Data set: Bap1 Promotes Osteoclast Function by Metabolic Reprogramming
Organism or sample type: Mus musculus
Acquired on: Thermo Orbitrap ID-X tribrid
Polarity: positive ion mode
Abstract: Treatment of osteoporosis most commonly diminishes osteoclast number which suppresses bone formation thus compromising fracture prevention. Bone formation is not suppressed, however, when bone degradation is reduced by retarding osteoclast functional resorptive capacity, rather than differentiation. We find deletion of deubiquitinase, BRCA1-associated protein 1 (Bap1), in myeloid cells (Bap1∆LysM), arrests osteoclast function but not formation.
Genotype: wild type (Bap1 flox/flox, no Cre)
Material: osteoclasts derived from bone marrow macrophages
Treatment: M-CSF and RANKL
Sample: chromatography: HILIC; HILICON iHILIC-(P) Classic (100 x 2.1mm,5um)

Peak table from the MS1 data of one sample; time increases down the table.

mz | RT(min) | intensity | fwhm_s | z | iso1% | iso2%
316.187 | 1.39 | 1.6e5 | 8 | - | - | -
409.208 | 1.39 | 6.7e4 | 12 | - | - | -
430.229 | 1.39 | 5.7e4 | 17 | - | - | -
551.319 | 1.41 | 1.8e5 | 12 | - | - | -
731.372 | 1.41 | 1.5e5 | 7 | - | - | -
80.049 | 1.41 | 9.5e4 | 12 | - | - | -
116.071 | 1.41 | 7.6e4 | 14 | - | - | -
288.290 | 1.44 | 1.8e5 | 7 | - | - | -
511.288 | 1.44 | 1.0e5 | 10 | - | - | -
133.063 | 1.44 | 6.6e4 | 24 | - | - | -
414.235 | 1.47 | 1.8e5 | 10 | - | - | -
347.193 | 1.47 | 1.6e5 | 9 | - | - | -
501.266 | 1.47 | 1.3e5 | 5 | - | - | -
317.182 | 1.47 | 1.2e5 | 7 | - | - | -
246.145 | 1.47 | 9.1e4 | 7 | - | - | -
359.192 | 1.47 | 9.0e4 | 22 | - | - | -
312.192 | 1.47 | 7.6e4 | 17 | - | - | -
90.055 | 1.50 | 1.3e5 | 19 | - | - | -
174.113 | 1.50 | 9.4e4 | 5 | - | - | -
576.466 | 1.56 | 4.7e4 | 16 | 1 | 55 | -
106.052 | 1.56 | 3.8e4 | 28 | - | - | -
838.560 | 1.56 | 3.1e4 | 10 | - | - | -
214.144 | 1.56 | 3.0e4 | 12 | - | - | -
109.076 | 1.56 | 2.5e4 | 17 | - | - | -
146.081 | 1.56 | 2.3e4 | 29 | - | - | -
120.066 | 1.59 | 1.8e5 | 12 | - | - | -
146.980 | 1.59 | 9.0e4 | 38 | - | - | -
299.095 | 1.59 | 3.7e4 | 16 | - | - | -
156.113 | 1.59 | 2.5e4 | 12 | - | - | -
70.065 | 1.59 | 2.0e4 | 12 | - | - | -
74.096 | 1.61 | 1.4e5 | 17 | - | - | -
86.060 | 1.61 | 4.7e4 | 26 | - | - | -
226.180 | 1.61 | 3.3e4 | 47 | - | - | -
94.065 | 1.64 | 9.0e4 | 14 | - | - | -
197.103 | 1.64 | 6.3e4 | 10 | - | - | -
262.238 | 1.64 | 5.9e4 | 10 | - | - | -
167.082 | 1.64 | 4.8e4 | 26 | - | - | -
138.066 | 1.64 | 3.4e4 | 28 | - | - | -
97.040 | 1.64 | 2.9e4 | 10 | - | - | -
272.124 | 1.64 | 2.3e4 | 24 | - | - | -
150.059 | 1.64 | 1.9e4 | 7 | - | - | -
110.071 | 1.67 | 7.7e4 | 23 | - | - | -
93.040 | 1.67 | 4.3e4 | 54 | - | - | -
131.118 | 1.67 | 3.7e4 | 24 | - | - | -
95.086 | 1.67 | 2.6e4 | 16 | - | - | -
177.087 | 1.67 | 1.6e4 | 16 | - | - | -
83.060 | 1.70 | 1.6e5 | 14 | - | - | -
144.066 | 1.70 | 1.2e5 | 17 | - | - | -
118.065 | 1.70 | 3.4e4 | 19 | - | - | -
102.055 | 1.70 | 2.9e4 | 47 | - | - | -
639.367 | 1.70 | 2.8e4 | 19 | - | - | -
181.097 | 1.70 | 1.8e4 | 16 | - | - | -
148.097 | 1.73 | 7.8e4 | 12 | - | - | -
305.124 | 1.73 | 6.8e4 | 21 | - | - | -
831.407 | 1.73 | 4.5e4 | 21 | - | - | -
69.045 | 1.73 | 4.2e4 | 9 | - | - | -
429.174 | 1.73 | 4.1e4 | 12 | - | - | -
336.142 | 1.73 | 3.4e4 | 12 | - | - | -
130.159 | 1.73 | 3.0e4 | 24 | - | - | -
545.293 | 1.73 | 2.3e4 | 19 | - | - | -
364.233 | 1.73 | 2.3e4 | 42 | - | - | -
112.076 | 1.73 | 2.1e4 | 12 | - | - | -
456.245 | 1.73 | 1.9e4 | 14 | - | - | -
348.196 | 1.73 | 1.9e4 | 19 | - | - | -
234.077 | 1.73 | 1.8e4 | 45 | - | - | -
175.108 | 1.76 | 1.3e5 | 10 | - | - | -
272.160 | 1.76 | 1.2e5 | 17 | - | - | -
167.093 | 1.76 | 1.1e5 | 12 | - | - | -
171.076 | 1.76 | 7.0e4 | 19 | - | - | -
283.129 | 1.76 | 6.1e4 | 14 | - | - | -
147.076 | 1.76 | 6.1e4 | 12 | - | - | -
274.140 | 1.76 | 4.5e4 | 10 | - | - | -
759.367 | 1.76 | 3.1e4 | 19 | - | - | -
485.272 | 1.76 | 2.8e4 | 33 | - | - | -
514.287 | 1.76 | 2.2e4 | 29 | - | - | -
72.081 | 1.76 | 2.2e4 | 22 | - | - | -
480.281 | 1.76 | 2.1e4 | 14 | - | - | -
441.254 | 1.76 | 2.1e4 | 10 | - | - | -
529.298 | 1.76 | 2.1e4 | 10 | - | - | -
201.123 | 1.76 | 1.9e4 | 17 | - | - | -
556.309 | 1.76 | 1.8e4 | 15 | - | - | -
361.154 | 1.76 | 1.6e4 | 12 | - | - | -
765.901 | 1.76 | 1.6e4 | 9 | - | - | -
203.086 | 1.76 | 1.6e4 | 37 | - | - | -
427.219 | 1.76 | 1.4e4 | 9 | - | - | -
427.230 | 1.76 | 1.4e4 | 7 | - | - | -
713.383 | 1.76 | 1.2e4 | 10 | - | - | -
218.211 | 1.79 | 1.5e5 | 12 | 1 | 17 | -
286.310 | 1.79 | 1.0e5 | 14 | 1 | 20 | -
173.092 | 1.79 | 6.7e4 | 26 | - | - | -
475.276 | 1.79 | 6.6e4 | 14 | - | - | -
205.118 | 1.79 | 5.6e4 | 17 | - | - | -
235.119 | 1.79 | 5.4e4 | 12 | - | - | -
170.092 | 1.79 | 3.3e4 | 21 | - | - | -
337.159 | 1.79 | 2.9e4 | 19 | - | - | -
208.064 | 1.79 | 2.9e4 | 17 | - | - | -
93.045 | 1.79 | 2.5e4 | 49 | - | - | -
541.298 | 1.79 | 2.3e4 | 19 | - | - | -
139.075 | 1.79 | 1.7e4 | 49 | - | - | -
109.101 | 1.79 | 1.6e4 | 35 | - | - | -
